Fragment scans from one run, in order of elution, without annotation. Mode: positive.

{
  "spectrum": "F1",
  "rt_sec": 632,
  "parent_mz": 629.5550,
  "ms2": [[629.554,100.00],[627.528,19.41],[611.530,5.94],[355.071,3.98],[572.509,3.92],[223.062,3.64],[299.065,3.55],[573.512,2.99],[585.554,2.89],[181.088,2.77],[267.119,2.58],[359.031,2.52],[541.531,2.49],[283.264,2.40],[626.505,2.36]]
}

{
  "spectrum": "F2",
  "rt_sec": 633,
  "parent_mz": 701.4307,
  "ms2": [[645.369,100.00],[646.372,39.55],[601.518,26.66],[602.526,14.28],[647.376,11.99],[184.074,6.96],[699.595,6.23],[339.291,5.56],[603.526,5.34]]
}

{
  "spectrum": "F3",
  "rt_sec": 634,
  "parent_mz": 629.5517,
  "ms2": [[629.552,100.00],[627.532,36.30],[571.506,9.42],[626.503,9.24],[299.063,6.75],[109.101,6.08],[123.044,5.71],[585.528,5.04],[611.527,4.98],[163.074,4.74],[195.102,4.74]]
}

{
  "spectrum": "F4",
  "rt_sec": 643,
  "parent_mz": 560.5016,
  "ms2": [[557.489,100.00],[558.498,48.44],[264.269,34.78],[251.128,25.26],[557.437,21.39],[558.457,20.61]]
}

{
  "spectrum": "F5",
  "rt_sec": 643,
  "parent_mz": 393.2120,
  "ms2": [[393.210,100.00],[391.199,7.45],[237.110,6.68]]
}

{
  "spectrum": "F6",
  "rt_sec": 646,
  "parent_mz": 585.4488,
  "ms2": [[585.450,100.00],[529.392,8.31],[583.458,5.80],[530.385,4.98],[558.022,4.32],[237.109,4.14],[582.372,3.29],[583.361,2.95]]
}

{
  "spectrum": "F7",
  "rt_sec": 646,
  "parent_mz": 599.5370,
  "ms2": [[599.537,100.00],[543.510,40.65],[544.512,9.44],[597.514,8.99],[597.313,5.60],[123.040,5.21],[163.072,4.08],[179.107,3.78]]
}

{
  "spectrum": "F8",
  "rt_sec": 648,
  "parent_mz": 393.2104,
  "ms2": [[393.212,100.00],[391.206,5.57],[80.947,3.96]]
}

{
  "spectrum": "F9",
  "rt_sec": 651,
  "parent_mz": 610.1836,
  "ms2": [[355.071,100.00],[356.070,43.12],[285.010,39.16],[299.062,39.06],[221.086,32.67],[239.096,31.49],[281.053,30.20],[149.046,26.29],[266.999,20.80],[357.070,19.62],[400.988,15.20],[300.062,10.32],[167.056,9.72],[286.011,9.64],[147.065,9.56],[415.037,9.50],[418.992,8.15],[240.096,8.05],[401.984,7.71],[73.047,7.21],[268.000,6.79],[241.091,6.14],[287.008,6.05],[344.975,6.02],[416.041,5.82],[358.072,5.34],[282.054,5.32],[150.048,5.00],[225.043,4.94],[283.263,4.72],[268.998,4.44],[419.996,4.40],[402.983,4.18],[222.086,4.14],[489.054,4.06]]
}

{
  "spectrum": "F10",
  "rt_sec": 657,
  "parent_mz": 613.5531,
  "ms2": [[613.552,100.00],[611.530,2.08],[283.265,1.46],[611.406,1.42],[312.293,1.23]]
}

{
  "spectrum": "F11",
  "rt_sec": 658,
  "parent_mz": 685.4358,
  "ms2": [[685.435,100.00],[685.602,0.50]]
}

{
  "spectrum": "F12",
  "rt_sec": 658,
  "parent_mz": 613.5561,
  "ms2": [[613.548,100.00],[611.533,9.14],[611.431,5.97],[82.947,5.59],[611.328,4.79]]
}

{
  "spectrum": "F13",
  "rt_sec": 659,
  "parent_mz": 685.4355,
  "ms2": [[685.435,100.00]]
}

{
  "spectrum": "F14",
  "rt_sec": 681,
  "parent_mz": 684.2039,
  "ms2": [[359.028,100.00],[429.089,87.99],[355.069,61.67],[341.019,56.35],[239.095,45.19],[221.086,36.43],[225.046,31.40],[430.086,28.74],[285.008,23.75],[431.084,23.29],[342.020,22.77],[356.070,22.36],[360.029,20.43],[299.063,18.38],[147.065,16.78],[223.064,16.78],[149.046,16.72],[167.057,13.94],[281.051,10.68],[73.046,10.62],[241.094,10.49],[361.033,9.62],[240.093,9.56],[684.204,9.49],[300.058,9.42],[283.053,8.96],[432.089,8.69],[362.026,8.09],[343.016,7.76],[287.007,7.70],[418.990,7.37],[282.055,7.17],[324.990,6.97],[681.564,6.57],[357.067,6.10],[267.001,5.77]]
}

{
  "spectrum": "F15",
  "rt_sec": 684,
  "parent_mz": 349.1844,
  "ms2": [[349.185,100.00],[347.160,3.72]]
}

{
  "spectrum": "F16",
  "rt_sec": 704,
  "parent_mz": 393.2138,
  "ms2": [[393.209,100.00],[335.183,11.37],[337.165,8.28],[391.190,7.48],[379.310,7.10],[158.964,6.80],[291.160,5.62],[123.045,5.56]]
}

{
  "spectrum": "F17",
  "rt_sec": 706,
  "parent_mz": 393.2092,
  "ms2": [[393.210,100.00],[90.978,9.20],[391.194,9.09],[80.947,8.61],[223.094,5.23],[158.964,4.93]]
}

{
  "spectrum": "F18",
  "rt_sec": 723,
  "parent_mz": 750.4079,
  "ms2": [[709.381,100.00],[710.384,57.08],[711.380,54.54],[712.384,20.52],[361.275,6.73],[713.384,4.40]]
}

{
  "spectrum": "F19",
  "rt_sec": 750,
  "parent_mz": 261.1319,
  "ms2": [[131.002,100.00],[149.013,47.14],[261.134,35.03],[158.927,9.20],[167.020,8.21],[184.991,8.07],[164.986,5.73],[198.988,5.52],[76.928,5.38]]
}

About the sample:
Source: Homo sapiens
Instrument: maXis
Sample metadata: treatment: after tooth brushing; method: Vials; time: time point 2; extract: methanol; material: saliva
Title: SEED - Saliva Metabolomics
MassIVE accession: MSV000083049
